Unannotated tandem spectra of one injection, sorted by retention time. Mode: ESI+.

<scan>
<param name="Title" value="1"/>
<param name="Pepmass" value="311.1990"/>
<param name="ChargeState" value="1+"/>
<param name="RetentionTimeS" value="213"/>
<moz>226.1021 183.1551 197.1351 115.1501 294.1121 226.8401 198.0590 240.1820</moz>
<intensity>100 70 13 9 5 4 3 2</intensity>
</scan>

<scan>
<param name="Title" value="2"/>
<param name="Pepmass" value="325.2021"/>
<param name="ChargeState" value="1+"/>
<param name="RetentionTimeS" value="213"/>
<moz>297.1750 169.1421 250.1201 298.1201 254.2141 226.1130 197.0841 227.0761 251.0471 255.2201</moz>
<intensity>100 21 15 14 14 13 9 4 3 2</intensity>
</scan>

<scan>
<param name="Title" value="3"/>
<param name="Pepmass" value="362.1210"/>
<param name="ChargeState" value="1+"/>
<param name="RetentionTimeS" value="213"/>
<moz>344.1341 236.0561 234.1171 343.2141 220.1181 345.1280 334.1631 333.0961 317.1190 318.0611</moz>
<intensity>100 85 54 43 37 36 26 22 20 19</intensity>
</scan>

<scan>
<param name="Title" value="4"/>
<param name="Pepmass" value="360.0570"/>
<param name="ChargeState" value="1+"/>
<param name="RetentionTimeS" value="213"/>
<moz>342.1251 343.0840 324.1040 332.1691 300.0650 314.0420 303.8900 312.0500 351.7650 333.0781</moz>
<intensity>100 40 19 14 14 12 10 9 9 9</intensity>
</scan>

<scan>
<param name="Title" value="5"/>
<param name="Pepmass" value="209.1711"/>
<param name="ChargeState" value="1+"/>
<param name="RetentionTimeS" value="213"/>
<moz>125.1281 181.1581 153.0371 112.0721 126.0011 84.0931 70.0251 182.1641 191.0810 154.0280</moz>
<intensity>100 53 20 7 6 5 5 4 3 2</intensity>
</scan>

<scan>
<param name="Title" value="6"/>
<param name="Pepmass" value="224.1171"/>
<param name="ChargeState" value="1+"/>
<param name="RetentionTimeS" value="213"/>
<moz>70.0471 127.0271 84.0540 179.1061 207.1650 206.0551 195.1121 178.0640 196.1490 155.1401</moz>
<intensity>100 31 16 14 12 11 10 9 7 6</intensity>
</scan>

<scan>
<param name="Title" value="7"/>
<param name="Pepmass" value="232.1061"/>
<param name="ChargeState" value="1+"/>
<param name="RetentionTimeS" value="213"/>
<moz>204.0941 188.1171 205.1021 214.1431 203.0700 189.0460 187.0681 176.0101 186.0101 161.0331</moz>
<intensity>100 37 35 33 25 17 11 11 9 8</intensity>
</scan>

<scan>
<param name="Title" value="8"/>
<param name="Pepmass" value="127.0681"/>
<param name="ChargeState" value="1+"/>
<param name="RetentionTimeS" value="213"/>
<moz>99.1061 82.0611 70.0650 98.0731 71.0541 84.0450 99.8511</moz>
<intensity>100 44 38 17 2 2 2</intensity>
</scan>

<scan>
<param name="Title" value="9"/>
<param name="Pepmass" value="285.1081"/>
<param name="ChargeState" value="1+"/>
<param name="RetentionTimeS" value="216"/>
<moz>115.0781 268.0710 171.0371 172.0670 116.0391 227.1531 267.1111</moz>
<intensity>100 18 17 10 4 3 2</intensity>
</scan>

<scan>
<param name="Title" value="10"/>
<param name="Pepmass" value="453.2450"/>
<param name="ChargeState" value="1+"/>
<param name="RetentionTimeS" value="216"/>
<moz>435.2411 425.2401 426.2180 436.1811 282.1451 395.2040 408.2870 382.0840 339.1941 254.2081</moz>
<intensity>100 72 68 49 33 19 18 18 17 15</intensity>
</scan>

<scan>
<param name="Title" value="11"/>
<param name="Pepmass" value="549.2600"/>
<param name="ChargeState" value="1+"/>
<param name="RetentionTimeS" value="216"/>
<moz>531.1930 434.2151 532.2300 530.3201 353.1581 452.0681 513.2330 436.2241 539.3760 540.3710</moz>
<intensity>100 90 82 54 42 41 39 38 37 30</intensity>
</scan>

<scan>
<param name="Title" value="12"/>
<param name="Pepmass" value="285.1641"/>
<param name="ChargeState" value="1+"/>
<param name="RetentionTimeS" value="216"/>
<moz>211.1701 268.1300 212.1341 267.1340 200.0310 214.1850 242.1071 257.0500 269.0651 171.0310</moz>
<intensity>100 16 11 6 5 5 3 2 2 2</intensity>
</scan>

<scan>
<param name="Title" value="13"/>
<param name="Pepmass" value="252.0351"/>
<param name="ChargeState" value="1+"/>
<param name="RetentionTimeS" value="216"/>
<moz>234.0701 206.0091 162.0721 136.0831 192.0511 235.0671 207.0010 188.0771 137.0551 163.0720</moz>
<intensity>100 50 41 28 16 14 9 7 3 3</intensity>
</scan>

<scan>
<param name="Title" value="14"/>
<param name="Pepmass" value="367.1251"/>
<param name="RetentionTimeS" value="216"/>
<moz>349.1140 323.1711 301.0981 339.0891 350.0481 348.2151 223.1270 331.0020 322.1211 340.2180</moz>
<intensity>100 61 55 19 15 7 7 7 6 5</intensity>
</scan>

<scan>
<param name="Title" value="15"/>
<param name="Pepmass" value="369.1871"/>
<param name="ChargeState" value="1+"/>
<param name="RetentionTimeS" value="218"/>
<moz>341.2420 238.0941 351.2240 342.1291 183.2230 340.3891 256.1411 352.2350 240.0841 325.2111</moz>
<intensity>100 26 18 8 5 5 4 3 3 2</intensity>
</scan>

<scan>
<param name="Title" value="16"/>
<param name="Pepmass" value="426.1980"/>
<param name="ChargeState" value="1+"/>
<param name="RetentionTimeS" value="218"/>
<moz>238.0641 408.1840 398.2491 409.1550 407.2001 401.9641 397.2180 295.1601 383.1601 351.0981</moz>
<intensity>100 97 30 29 27 18 12 11 11 10</intensity>
</scan>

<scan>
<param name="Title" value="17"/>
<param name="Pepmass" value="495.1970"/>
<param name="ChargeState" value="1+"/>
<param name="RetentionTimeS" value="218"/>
<moz>327.0951 328.0750 270.0981 226.1160 408.1400 398.2090 477.1550 399.1310 409.0941 169.1361</moz>
<intensity>100 14 14 11 10 10 6 5 4 4</intensity>
</scan>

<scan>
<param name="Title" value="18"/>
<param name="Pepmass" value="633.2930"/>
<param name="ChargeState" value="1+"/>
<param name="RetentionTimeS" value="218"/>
<moz>614.2151 615.2590 596.2720 597.2291 616.1670 562.3171 624.4410 566.0530 519.1871 382.2210</moz>
<intensity>100 68 45 32 29 21 19 17 16 14</intensity>
</scan>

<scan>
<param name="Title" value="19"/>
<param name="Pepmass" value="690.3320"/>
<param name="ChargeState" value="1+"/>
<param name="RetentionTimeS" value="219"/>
<moz>633.3060 562.2720 634.2581 491.1710 434.2731 662.3201 673.3220 563.2411 672.2791 406.2671</moz>
<intensity>100 66 43 32 24 23 17 14 13 13</intensity>
</scan>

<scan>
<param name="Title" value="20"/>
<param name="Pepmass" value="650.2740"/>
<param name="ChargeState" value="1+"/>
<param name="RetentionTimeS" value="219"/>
<moz>553.2421 383.1541 440.2031 439.2371 535.1490 325.0941 563.2610 480.2171 286.1060 438.1811</moz>
<intensity>100 79 62 40 39 37 31 27 24 23</intensity>
</scan>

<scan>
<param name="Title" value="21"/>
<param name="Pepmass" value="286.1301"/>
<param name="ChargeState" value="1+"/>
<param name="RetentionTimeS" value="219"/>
<moz>258.1440 268.1051 240.2041 183.0741 259.1391 211.0080 269.0771 257.1461 241.1271 243.1070</moz>
<intensity>100 53 38 35 25 24 24 23 21 18</intensity>
</scan>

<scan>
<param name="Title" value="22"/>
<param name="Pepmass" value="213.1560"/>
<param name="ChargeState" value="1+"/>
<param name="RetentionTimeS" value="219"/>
<moz>105.0421 109.1250 185.1381 198.1401 122.0851 121.1400 106.0641 186.0620 184.0791 181.1160</moz>
<intensity>100 33 28 21 11 11 9 7 7 4</intensity>
</scan>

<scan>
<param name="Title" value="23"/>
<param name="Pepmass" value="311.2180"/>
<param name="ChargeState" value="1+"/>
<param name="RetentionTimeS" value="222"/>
<moz>226.0951 183.1470 197.0751 115.1370 183.9890 227.0180 294.0920 240.0031 283.1380 161.0701</moz>
<intensity>100 87 12 12 10 7 6 3 3 2</intensity>
</scan>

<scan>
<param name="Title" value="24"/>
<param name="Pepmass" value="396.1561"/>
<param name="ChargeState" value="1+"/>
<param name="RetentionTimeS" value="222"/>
<moz>378.2121 368.1651 377.1451 367.1320 379.1141 322.1210 335.2610 327.1320 363.6660 281.1650</moz>
<intensity>100 74 59 48 34 18 16 15 15 15</intensity>
</scan>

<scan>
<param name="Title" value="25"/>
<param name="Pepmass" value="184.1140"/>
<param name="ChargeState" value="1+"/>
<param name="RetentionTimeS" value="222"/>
<moz>142.0961 140.1031 100.1031 112.1011 156.1011 166.0611 124.0731 143.0571 86.0671 138.1520</moz>
<intensity>100 84 24 24 17 13 13 3 3 2</intensity>
</scan>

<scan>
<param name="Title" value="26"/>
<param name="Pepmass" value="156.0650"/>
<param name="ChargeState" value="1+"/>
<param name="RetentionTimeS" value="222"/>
<moz>138.1050 96.0481 127.0760 128.0920 98.0640 112.0481 69.9951 126.0151 88.0780 139.0750</moz>
<intensity>100 45 21 18 17 17 16 14 10 8</intensity>
</scan>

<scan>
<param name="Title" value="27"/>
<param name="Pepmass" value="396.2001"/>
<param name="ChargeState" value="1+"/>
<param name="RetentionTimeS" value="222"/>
<moz>368.2220 297.1141 378.2581 369.2610 226.1930 298.2661 351.0380 299.1801 269.0840 325.1780</moz>
<intensity>100 47 24 10 9 6 6 6 5 4</intensity>
</scan>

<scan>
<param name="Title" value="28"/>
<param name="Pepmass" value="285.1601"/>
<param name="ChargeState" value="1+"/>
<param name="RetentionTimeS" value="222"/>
<moz>115.1031 171.0801 189.1281 268.0271 116.1251 257.1431 269.1480 155.0141 172.0970 256.1990</moz>
<intensity>100 20 15 13 6 5 5 3 3 3</intensity>
</scan>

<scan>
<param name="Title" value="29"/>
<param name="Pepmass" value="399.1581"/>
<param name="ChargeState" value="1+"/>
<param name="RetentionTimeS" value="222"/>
<moz>286.1311 173.1371 284.1090 227.1331 171.0881 296.2061 229.0840 285.0511 199.0820 287.1340</moz>
<intensity>100 31 27 27 26 25 21 19 16 16</intensity>
</scan>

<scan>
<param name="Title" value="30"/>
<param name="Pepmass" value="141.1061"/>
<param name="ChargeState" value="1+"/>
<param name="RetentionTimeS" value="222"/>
<moz>113.0900 69.9911 98.0531 112.0661 122.1490 114.0350 123.1631</moz>
<intensity>100 52 11 8 4 4 4</intensity>
</scan>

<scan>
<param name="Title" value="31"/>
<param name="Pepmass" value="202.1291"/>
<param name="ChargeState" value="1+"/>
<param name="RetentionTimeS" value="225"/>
<moz>184.1061 116.0121 174.0981 142.0641 98.0651 124.0811 166.0761 185.0310 100.0861 156.1101</moz>
<intensity>100 25 24 14 7 6 5 5 4 4</intensity>
</scan>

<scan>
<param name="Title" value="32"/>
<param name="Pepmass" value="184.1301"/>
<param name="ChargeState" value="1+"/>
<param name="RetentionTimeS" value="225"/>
<moz>142.0711 124.1361 166.0541 156.1121 125.0571 95.0571 73.0041 143.0411 85.0251 167.1071</moz>
<intensity>100 40 39 14 4 4 4 4 4 3</intensity>
</scan>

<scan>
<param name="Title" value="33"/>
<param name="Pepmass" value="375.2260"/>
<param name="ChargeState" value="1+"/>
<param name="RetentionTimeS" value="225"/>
<moz>357.1981 309.2160 231.1841 339.2031 310.1750 356.2171 358.2061</moz>
<intensity>100 99 16 11 6 5 4</intensity>
</scan>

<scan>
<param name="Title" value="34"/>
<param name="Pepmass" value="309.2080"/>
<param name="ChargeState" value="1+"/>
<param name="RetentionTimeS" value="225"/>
<moz>263.1910 150.1121 210.1190 264.1891 164.0851 151.0741 196.1160 211.0541 127.1340 105.0490</moz>
<intensity>100 94 84 21 16 12 11 10 6 3</intensity>
</scan>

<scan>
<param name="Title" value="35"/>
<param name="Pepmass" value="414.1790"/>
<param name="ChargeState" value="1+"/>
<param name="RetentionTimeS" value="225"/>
<moz>286.1421 300.0970 226.0881 396.2331 244.2391 301.0710 339.1301 171.1781 397.1221 227.0361</moz>
<intensity>100 81 29 25 17 14 10 8 4 3</intensity>
</scan>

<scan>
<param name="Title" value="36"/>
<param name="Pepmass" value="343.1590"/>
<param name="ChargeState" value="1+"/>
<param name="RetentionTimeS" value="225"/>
<moz>189.0381 155.0321 268.1180 127.0721 189.9901 268.9711 326.1350</moz>
<intensity>100 54 20 19 5 3 3</intensity>
</scan>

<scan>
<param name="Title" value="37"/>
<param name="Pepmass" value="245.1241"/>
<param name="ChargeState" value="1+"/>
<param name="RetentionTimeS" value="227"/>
<moz>217.1540 216.2441 218.1471 200.1411 98.0711 120.1471 172.1791 175.0641</moz>
<intensity>100 19 13 6 5 4 3 3</intensity>
</scan>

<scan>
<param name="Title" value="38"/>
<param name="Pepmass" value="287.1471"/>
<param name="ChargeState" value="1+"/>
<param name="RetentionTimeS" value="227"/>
<moz>244.1251 245.1421 259.1611 270.1551 138.1191 216.2221 246.1211 217.1721 260.1421 228.1421</moz>
<intensity>100 70 26 19 16 14 9 8 5 4</intensity>
</scan>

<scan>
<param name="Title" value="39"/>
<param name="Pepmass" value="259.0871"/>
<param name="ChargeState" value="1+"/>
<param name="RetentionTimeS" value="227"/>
<moz>231.1901 216.1911 112.0931 242.1370 241.1981 203.1961 175.0500 120.1440 232.1721 218.0170</moz>
<intensity>100 56 36 26 23 17 16 15 15 13</intensity>
</scan>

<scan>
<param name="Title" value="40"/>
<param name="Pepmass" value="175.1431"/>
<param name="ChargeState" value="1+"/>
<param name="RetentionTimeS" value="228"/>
<moz>158.0861 148.1601 94.0941 160.0611 134.1611 146.0771 132.1131 159.0911 147.1911 120.0971</moz>
<intensity>100 65 23 18 13 11 11 11 8 3</intensity>
</scan>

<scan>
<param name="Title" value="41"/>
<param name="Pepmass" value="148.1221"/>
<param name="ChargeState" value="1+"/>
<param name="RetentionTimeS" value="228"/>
<moz>120.0650 133.1230 121.1611 143.0650 106.9320 105.9470 105.0431 91.0100 141.9061 80.0250</moz>
<intensity>100 100 43 21 17 16 15 13 12 11</intensity>
</scan>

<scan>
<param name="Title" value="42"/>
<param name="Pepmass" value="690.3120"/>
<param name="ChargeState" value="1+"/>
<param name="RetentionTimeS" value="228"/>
<moz>633.3030 562.2380 491.2180 634.2921 662.3181 563.3000 434.2001 672.2711 492.2180 534.3030</moz>
<intensity>100 57 26 22 22 19 18 8 8 8</intensity>
</scan>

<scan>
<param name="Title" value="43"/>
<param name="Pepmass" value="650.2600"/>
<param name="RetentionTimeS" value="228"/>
<moz>553.2291 383.1891 440.1721 325.2291 286.1060 563.2601 535.1821 422.1761 438.2010 211.1640</moz>
<intensity>100 62 44 33 22 20 14 9 7 7</intensity>
</scan>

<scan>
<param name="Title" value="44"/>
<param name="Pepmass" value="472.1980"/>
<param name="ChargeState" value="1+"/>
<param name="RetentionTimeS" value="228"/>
<moz>454.1901 444.2081 445.1950 455.1710 387.1610 375.1141 268.1301 427.1371 290.1660 325.1821</moz>
<intensity>100 93 25 24 15 13 11 10 7 6</intensity>
</scan>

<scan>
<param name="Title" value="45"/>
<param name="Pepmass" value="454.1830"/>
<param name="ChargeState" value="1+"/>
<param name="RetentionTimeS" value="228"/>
<moz>426.1711 317.1671 227.0621 296.1400 324.1851 427.1901 341.1571 199.1261 437.2650 318.2331</moz>
<intensity>100 100 64 42 36 23 20 19 14 13</intensity>
</scan>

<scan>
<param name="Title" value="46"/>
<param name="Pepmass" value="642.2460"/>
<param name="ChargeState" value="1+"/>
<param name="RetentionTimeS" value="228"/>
<moz>623.2941 624.2281 614.2330 605.2651 615.2781 606.2631 625.2120 597.2040 575.3281 569.2421</moz>
<intensity>100 86 69 49 35 31 25 17 12 12</intensity>
</scan>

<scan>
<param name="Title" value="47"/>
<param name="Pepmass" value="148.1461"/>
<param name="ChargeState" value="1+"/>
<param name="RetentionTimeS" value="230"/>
<moz>120.1111 131.0921 133.0710 94.0680 107.0800 105.9981 82.0360 121.0250 119.0791 132.0671</moz>
<intensity>100 100 86 64 20 15 13 13 12 12</intensity>
</scan>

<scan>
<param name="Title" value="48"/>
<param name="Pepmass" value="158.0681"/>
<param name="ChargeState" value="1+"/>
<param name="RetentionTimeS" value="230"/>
<moz>143.0651 117.0921 131.1001 144.0001 115.0270 139.0741 80.0250 118.0420 95.8840 71.9861</moz>
<intensity>100 28 27 13 11 10 4 4 3 3</intensity>
</scan>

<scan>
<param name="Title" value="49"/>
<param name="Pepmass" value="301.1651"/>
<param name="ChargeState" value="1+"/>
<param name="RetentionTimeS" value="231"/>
<moz>226.1061 155.0291 283.1190 127.0240 197.9591 284.0421 227.0880 244.2441 147.0221</moz>
<intensity>100 40 18 9 9 7 6 4 3</intensity>
</scan>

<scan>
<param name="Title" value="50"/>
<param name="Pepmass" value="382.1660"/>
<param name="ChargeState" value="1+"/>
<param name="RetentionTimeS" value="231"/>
<moz>354.1981 364.1630 355.1701 365.1530 336.1860 337.1230 172.0481 283.2120 325.1260 226.0281</moz>
<intensity>100 51 21 14 9 7 5 5 5 5</intensity>
</scan>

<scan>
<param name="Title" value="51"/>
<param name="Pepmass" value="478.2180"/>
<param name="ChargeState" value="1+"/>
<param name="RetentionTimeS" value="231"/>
<moz>459.1530 460.1320 461.1230 410.1221 443.1990 212.1591 450.1400 234.1660 381.0920 380.2541</moz>
<intensity>100 91 72 56 31 26 25 24 23 22</intensity>
</scan>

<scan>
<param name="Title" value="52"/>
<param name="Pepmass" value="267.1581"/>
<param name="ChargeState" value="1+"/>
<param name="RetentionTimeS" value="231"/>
<moz>238.1150 248.1381 250.1281 239.1281 249.1121 134.1101 105.0860 209.1360 222.1590 224.0771</moz>
<intensity>100 49 33 28 19 13 12 11 9 9</intensity>
</scan>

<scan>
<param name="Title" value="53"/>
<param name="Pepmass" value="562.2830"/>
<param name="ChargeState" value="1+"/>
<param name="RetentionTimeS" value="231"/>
<moz>491.2780 492.2641 534.2471 535.2330 434.2281 435.3170 406.1681</moz>
<intensity>100 33 29 9 5 3 3</intensity>
</scan>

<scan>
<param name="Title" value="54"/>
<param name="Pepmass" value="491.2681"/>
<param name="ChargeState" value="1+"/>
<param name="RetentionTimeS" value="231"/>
<moz>434.2061 463.1781 406.2111 435.2460 238.1620 464.2041 407.1591 254.1730 445.3130 220.1381</moz>
<intensity>100 35 28 24 10 9 9 7 4 3</intensity>
</scan>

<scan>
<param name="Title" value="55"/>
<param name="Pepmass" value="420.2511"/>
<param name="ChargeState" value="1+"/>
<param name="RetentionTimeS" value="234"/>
<moz>392.2761 238.1440 183.1520 335.1311 393.2480 210.1701 239.0351 153.1420 307.0630 184.1021</moz>
<intensity>100 97 81 69 29 27 20 16 10 9</intensity>
</scan>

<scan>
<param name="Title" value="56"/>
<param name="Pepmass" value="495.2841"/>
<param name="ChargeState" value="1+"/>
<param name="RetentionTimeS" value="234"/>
<moz>426.2191 478.2650 238.1201 210.1080 420.2391 286.1600 427.3551 421.2030 408.1410 183.1010</moz>
<intensity>100 62 59 41 34 30 16 16 15 14</intensity>
</scan>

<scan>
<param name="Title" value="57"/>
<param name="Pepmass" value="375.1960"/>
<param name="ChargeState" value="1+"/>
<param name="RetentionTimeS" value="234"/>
<moz>309.1950 357.1840 231.1970 339.1711 356.1841 358.1350 310.1251 308.3441</moz>
<intensity>100 93 13 11 7 5 4 2</intensity>
</scan>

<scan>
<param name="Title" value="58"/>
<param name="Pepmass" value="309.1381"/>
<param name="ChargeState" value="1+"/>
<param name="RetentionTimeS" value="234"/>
<moz>150.1151 263.1951 210.1111 264.1591 164.1700 196.1881 210.9771 151.1001 127.0331 291.1400</moz>
<intensity>100 95 92 21 18 13 10 9 5 5</intensity>
</scan>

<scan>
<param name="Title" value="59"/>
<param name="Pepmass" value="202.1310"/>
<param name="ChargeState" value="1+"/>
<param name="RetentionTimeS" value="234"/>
<moz>174.1001 106.0011 135.0180 175.1191 77.9881 80.0911 123.0730 70.0171 184.9161 98.0171</moz>
<intensity>100 66 42 36 23 21 15 10 9 9</intensity>
</scan>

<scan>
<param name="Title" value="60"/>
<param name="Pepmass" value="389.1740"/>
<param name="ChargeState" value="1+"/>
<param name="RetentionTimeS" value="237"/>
<moz>341.1480 371.1591 244.1120 342.1320 292.1490 372.1430 196.0901 343.1941 295.1381 261.0930</moz>
<intensity>100 85 48 29 24 21 19 17 14 12</intensity>
</scan>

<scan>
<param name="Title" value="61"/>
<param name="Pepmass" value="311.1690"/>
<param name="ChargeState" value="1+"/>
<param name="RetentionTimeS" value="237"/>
<moz>283.0980 236.1380 169.1931 212.0771 284.0240 237.1461 293.0611 213.0240 183.1840 254.1260</moz>
<intensity>100 31 16 13 8 7 6 5 5 4</intensity>
</scan>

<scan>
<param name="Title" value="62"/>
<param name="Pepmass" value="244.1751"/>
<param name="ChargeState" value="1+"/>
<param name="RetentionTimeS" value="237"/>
<moz>155.0571 127.0271 226.1091 227.1091 187.1461 156.0020 198.1241</moz>
<intensity>100 29 19 12 8 6 2</intensity>
</scan>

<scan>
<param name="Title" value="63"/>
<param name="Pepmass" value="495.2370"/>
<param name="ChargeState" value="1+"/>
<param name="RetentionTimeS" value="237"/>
<moz>467.2461 477.2461 396.1960 468.1790 339.1081 450.1690 398.2031 478.2461 397.1150 410.1551</moz>
<intensity>100 81 51 20 19 18 18 18 11 9</intensity>
</scan>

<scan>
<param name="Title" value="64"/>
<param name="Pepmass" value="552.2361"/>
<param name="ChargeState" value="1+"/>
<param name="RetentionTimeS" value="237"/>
<moz>534.2191 524.2850 535.2731 453.1500 507.1951 525.3080 495.2581 438.2121 455.1720 436.2461</moz>
<intensity>100 48 31 29 25 18 11 9 8 7</intensity>
</scan>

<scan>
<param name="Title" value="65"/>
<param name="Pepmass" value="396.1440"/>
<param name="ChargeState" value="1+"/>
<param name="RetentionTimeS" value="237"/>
<moz>378.1920 368.2021 379.1771 311.1711 299.1941 268.1210 351.0921 238.1881 228.0341 214.0501</moz>
<intensity>100 51 20 14 13 11 8 5 5 4</intensity>
</scan>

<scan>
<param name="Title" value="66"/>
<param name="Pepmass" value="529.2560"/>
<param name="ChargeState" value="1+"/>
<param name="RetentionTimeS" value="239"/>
<moz>269.1320 465.2671 212.1411 511.3150 430.3231 431.2401 416.1530 251.1230 318.0521 270.0940</moz>
<intensity>100 73 27 16 15 9 9 8 7 7</intensity>
</scan>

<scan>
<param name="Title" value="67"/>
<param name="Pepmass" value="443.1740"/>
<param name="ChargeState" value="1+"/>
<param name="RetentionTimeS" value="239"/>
<moz>425.1561 416.2021 426.1590 424.0781 397.8871 414.2270 399.1821 272.0641 433.7531 330.2970</moz>
<intensity>100 58 46 41 40 31 30 17 17 17</intensity>
</scan>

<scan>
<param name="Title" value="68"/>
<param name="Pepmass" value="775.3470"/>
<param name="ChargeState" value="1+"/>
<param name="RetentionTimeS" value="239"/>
<moz>747.3400 711.3680 748.3541 712.3491 683.3401 684.3881 628.1510</moz>
<intensity>100 75 39 23 13 10 2</intensity>
</scan>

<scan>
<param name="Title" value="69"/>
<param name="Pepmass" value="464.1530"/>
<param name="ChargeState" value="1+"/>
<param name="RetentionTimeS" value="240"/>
<moz>446.1681 447.1711 445.2231 448.0981 349.0881 427.1811 429.0630 398.1260 436.2190 351.0701</moz>
<intensity>100 42 29 11 10 10 10 9 9 9</intensity>
</scan>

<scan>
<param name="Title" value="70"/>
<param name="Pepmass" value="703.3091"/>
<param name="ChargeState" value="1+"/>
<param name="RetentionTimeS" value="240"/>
<moz>498.3240 470.2751 549.2601 294.1821 686.2281 311.1781 515.4081 499.3271 685.2401 668.1970</moz>
<intensity>100 82 79 74 64 58 53 46 42 39</intensity>
</scan>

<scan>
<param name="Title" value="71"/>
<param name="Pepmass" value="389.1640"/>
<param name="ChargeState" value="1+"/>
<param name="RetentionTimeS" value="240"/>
<moz>341.1700 371.1810 244.1031 372.1291 342.1510 196.0341 292.1431 353.1441 370.1301 343.1151</moz>
<intensity>100 98 50 32 27 23 23 19 18 18</intensity>
</scan>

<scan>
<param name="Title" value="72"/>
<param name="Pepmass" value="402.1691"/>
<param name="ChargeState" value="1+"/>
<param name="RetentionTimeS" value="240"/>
<moz>384.1121 383.2430 373.1750 385.0790 357.0601 180.1131 386.2071 237.0821 344.0930 255.1321</moz>
<intensity>100 95 46 39 39 34 31 29 28 28</intensity>
</scan>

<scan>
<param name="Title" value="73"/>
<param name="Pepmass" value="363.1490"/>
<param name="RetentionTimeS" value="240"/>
<moz>132.0921 140.0571 346.1351 345.0580 266.1431 298.2640 274.9671 191.1200 344.2090 148.0871</moz>
<intensity>100 28 18 15 14 10 8 8 7 7</intensity>
</scan>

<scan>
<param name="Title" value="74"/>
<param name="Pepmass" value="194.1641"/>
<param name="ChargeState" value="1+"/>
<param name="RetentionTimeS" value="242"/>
<moz>176.0881 166.1601 167.1641 122.1200 146.0621 164.1101 125.0900 98.0011 123.1001 97.0941</moz>
<intensity>100 63 45 22 22 22 15 14 12 12</intensity>
</scan>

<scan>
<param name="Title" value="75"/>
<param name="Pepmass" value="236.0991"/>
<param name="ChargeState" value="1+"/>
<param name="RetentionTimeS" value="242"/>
<moz>218.0700 208.1310 207.2091 194.1021 192.1121 206.1241 190.1271 200.0861 219.0851 217.0740</moz>
<intensity>100 38 36 35 26 25 23 23 20 17</intensity>
</scan>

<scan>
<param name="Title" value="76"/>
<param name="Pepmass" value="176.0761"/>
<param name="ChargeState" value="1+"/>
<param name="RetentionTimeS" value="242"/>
<moz>158.0421 148.0991 134.0411 146.0460 159.0390 148.9980 80.9950 120.0660 131.1360 121.0291</moz>
<intensity>100 81 43 26 19 12 8 8 5 5</intensity>
</scan>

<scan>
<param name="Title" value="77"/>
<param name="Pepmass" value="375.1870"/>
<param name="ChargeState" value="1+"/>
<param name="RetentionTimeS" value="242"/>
<moz>309.1521 357.1941 356.1601 231.0831 339.1731 358.1171 310.1071 346.1940 348.0470 261.0420</moz>
<intensity>100 89 13 12 11 9 7 3 3 2</intensity>
</scan>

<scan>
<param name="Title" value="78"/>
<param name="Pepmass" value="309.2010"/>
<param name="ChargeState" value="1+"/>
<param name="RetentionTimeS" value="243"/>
<moz>210.1211 150.0801 263.1671 164.1191 264.1241 196.1631 151.0981 211.2241 127.1011 291.1530</moz>
<intensity>100 99 98 23 18 16 9 9 6 4</intensity>
</scan>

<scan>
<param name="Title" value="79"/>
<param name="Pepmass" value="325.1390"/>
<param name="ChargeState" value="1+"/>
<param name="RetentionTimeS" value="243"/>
<moz>297.1560 250.1811 212.1161 183.1711 211.2411 298.0991 307.1050 251.1071 306.1241 296.2971</moz>
<intensity>100 37 19 15 8 7 6 5 5 4</intensity>
</scan>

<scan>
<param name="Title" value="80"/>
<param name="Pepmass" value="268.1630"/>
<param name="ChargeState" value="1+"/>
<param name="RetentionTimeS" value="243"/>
<moz>240.1710 86.0741 155.0911 222.1980</moz>
<intensity>100 22 21 3</intensity>
</scan>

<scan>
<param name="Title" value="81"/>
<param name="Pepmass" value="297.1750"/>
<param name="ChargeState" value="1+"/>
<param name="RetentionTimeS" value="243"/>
<moz>212.1761 183.2111 280.1271 115.0741 184.0421 279.1800 270.2511 268.0891 202.0140 269.2491</moz>
<intensity>100 62 23 10 5 5 4 4 4 3</intensity>
</scan>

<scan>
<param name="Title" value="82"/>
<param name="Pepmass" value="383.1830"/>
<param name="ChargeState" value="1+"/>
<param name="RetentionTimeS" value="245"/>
<moz>286.1400 287.1011 173.0801 171.0751 116.0881 268.1100 211.1641 296.0591 141.9941 280.1490</moz>
<intensity>100 17 14 6 6 6 6 5 3 2</intensity>
</scan>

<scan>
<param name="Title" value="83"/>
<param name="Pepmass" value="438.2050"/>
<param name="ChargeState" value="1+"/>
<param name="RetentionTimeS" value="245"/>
<moz>410.2680 420.1941 411.2201 325.1391 421.2141 409.4961 268.1070 353.1410 341.2411 326.0471</moz>
<intensity>100 51 22 20 17 11 9 9 8 4</intensity>
</scan>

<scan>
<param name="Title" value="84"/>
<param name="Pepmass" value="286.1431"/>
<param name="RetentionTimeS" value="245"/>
<moz>171.0571 116.0681 189.0911 173.1381 143.0541 172.0091 86.0241 211.2331 117.0980 115.1281</moz>
<intensity>100 74 42 34 27 11 9 8 5 4</intensity>
</scan>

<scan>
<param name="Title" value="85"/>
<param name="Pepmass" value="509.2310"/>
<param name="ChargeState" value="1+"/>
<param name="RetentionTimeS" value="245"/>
<moz>491.2831 461.1991 473.2401 462.1820 492.2180 394.1800 319.2040 358.1660 393.2510 301.0951</moz>
<intensity>100 74 33 13 12 7 5 3 3 3</intensity>
</scan>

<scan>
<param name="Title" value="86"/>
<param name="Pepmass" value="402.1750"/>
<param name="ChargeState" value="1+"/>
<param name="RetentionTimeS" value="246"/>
<moz>180.0921 345.1360 255.1081 237.1811 385.2290 209.1081 384.1561 220.1331 383.1410 346.1130</moz>
<intensity>100 83 59 38 37 29 27 22 22 18</intensity>
</scan>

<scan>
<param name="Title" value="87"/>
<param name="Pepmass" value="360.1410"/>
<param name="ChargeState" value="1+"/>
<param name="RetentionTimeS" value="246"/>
<moz>263.1291 167.1321 213.1181 195.1031 138.1211 264.1461 110.0771 194.0670 168.0901 214.0970</moz>
<intensity>100 55 41 33 16 14 10 8 7 6</intensity>
</scan>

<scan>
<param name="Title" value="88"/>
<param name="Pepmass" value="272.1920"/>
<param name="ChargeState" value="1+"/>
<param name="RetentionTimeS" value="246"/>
<moz>213.1591 255.1601 197.1461 214.1411 155.1871 180.1020 215.1571 198.0671 140.1341 230.1261</moz>
<intensity>100 64 48 16 11 11 9 7 6 5</intensity>
</scan>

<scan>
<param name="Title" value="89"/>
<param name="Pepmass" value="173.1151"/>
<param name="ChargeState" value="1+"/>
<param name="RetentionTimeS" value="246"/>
<moz>116.1261 127.1570 155.0110 70.0450 155.9541 117.0151</moz>
<intensity>100 31 10 5 2 2</intensity>
</scan>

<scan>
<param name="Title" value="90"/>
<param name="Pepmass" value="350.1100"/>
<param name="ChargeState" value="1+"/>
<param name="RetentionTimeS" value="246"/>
<moz>331.1211 332.1311 304.1471 321.1901 322.1760 305.1941 301.1220 333.1130 320.1750 302.1301</moz>
<intensity>100 94 68 45 40 34 33 29 27 23</intensity>
</scan>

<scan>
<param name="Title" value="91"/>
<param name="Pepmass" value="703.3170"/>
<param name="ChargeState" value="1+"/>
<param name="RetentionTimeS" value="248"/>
<moz>498.2371 686.2891 685.2620 311.1841 549.2281 294.1461 669.2900 515.2670 487.2501 668.1641</moz>
<intensity>100 93 82 60 40 40 34 33 29 29</intensity>
</scan>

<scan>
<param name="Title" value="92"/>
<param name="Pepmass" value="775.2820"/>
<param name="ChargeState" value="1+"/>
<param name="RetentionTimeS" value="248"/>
<moz>747.3730 711.3320 748.3580 712.3671 683.2881 684.2470 757.1980 628.3680 515.1301 749.1470</moz>
<intensity>100 81 50 42 18 15 9 6 6 3</intensity>
</scan>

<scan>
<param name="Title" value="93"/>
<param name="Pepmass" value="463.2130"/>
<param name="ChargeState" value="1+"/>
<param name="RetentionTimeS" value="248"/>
<moz>446.1571 445.0881 444.1000 415.1901 436.3121 427.1690 396.1910 418.2301 426.1461 301.0521</moz>
<intensity>100 96 56 26 23 21 20 17 14 14</intensity>
</scan>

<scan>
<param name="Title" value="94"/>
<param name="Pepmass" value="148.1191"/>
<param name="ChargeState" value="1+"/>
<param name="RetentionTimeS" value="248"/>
<moz>120.0881 105.0871 119.0981 121.1061 131.0480 106.0950 91.1081 81.0580 107.1101 131.9681</moz>
<intensity>100 72 50 15 13 10 7 7 4 2</intensity>
</scan>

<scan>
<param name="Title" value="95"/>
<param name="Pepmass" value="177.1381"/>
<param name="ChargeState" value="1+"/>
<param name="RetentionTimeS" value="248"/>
<moz>149.0510 135.1131 148.1381 158.9860 149.9971 136.1461 89.0030 121.0680 134.0320 132.9120</moz>
<intensity>100 37 36 32 28 20 18 14 14 13</intensity>
</scan>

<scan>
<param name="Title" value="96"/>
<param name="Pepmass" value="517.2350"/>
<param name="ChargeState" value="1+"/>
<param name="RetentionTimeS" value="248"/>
<moz>499.1821 500.1471 481.2081 451.1790 489.1760 403.2591 498.1281 450.1960 480.1891 482.1861</moz>
<intensity>100 46 45 39 28 24 23 21 17 17</intensity>
</scan>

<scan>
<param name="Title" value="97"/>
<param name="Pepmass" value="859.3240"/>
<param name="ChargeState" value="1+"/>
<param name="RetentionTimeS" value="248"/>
<moz>841.3030 762.2170 621.2021 649.2311 842.2350 592.2531 831.3110 746.2211 650.2090 495.3061</moz>
<intensity>100 55 48 48 35 30 20 18 17 16</intensity>
</scan>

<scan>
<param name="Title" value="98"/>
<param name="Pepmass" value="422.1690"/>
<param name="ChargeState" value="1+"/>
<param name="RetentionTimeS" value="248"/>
<moz>404.2131 325.1230 394.1351 268.0790 405.2281 377.1651 365.1781 376.1721 335.1820 212.1760</moz>
<intensity>100 35 35 27 25 15 13 10 10 9</intensity>
</scan>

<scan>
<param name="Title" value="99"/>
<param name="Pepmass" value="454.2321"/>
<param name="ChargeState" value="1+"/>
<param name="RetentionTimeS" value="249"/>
<moz>435.1471 357.1710 425.2361 436.2171 187.1481 244.1861 358.1701 382.1561 351.2241 426.1770</moz>
<intensity>100 62 49 33 22 15 14 14 12 12</intensity>
</scan>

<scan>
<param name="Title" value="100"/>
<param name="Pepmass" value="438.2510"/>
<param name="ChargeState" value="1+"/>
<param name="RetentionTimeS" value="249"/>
<moz>410.2251 420.2220 411.2621 421.2171 353.1711 325.1711 341.1450 268.1320 393.2081 394.0960</moz>
<intensity>100 69 19 16 13 10 8 8 5 3</intensity>
</scan>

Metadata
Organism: Trichophyton erinacei
Acquired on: Orbitrap Fusion
Study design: Culture broth extracts of the dermatophyte Trichophyton erinacei type strain were profiled by LC-MS and molecular networking to detect beta-lactam antibiotics. A pure penicillin G standard was run for comparison.
Strain: IMI 101051
Material: culture broth extract
Extract: HP-20 resin, acetone eluate
Medium: Sabouraud dextrose broth
Dataset: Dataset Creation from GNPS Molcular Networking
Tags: Hedgehog, Trichophyton, Benzylpenicillin
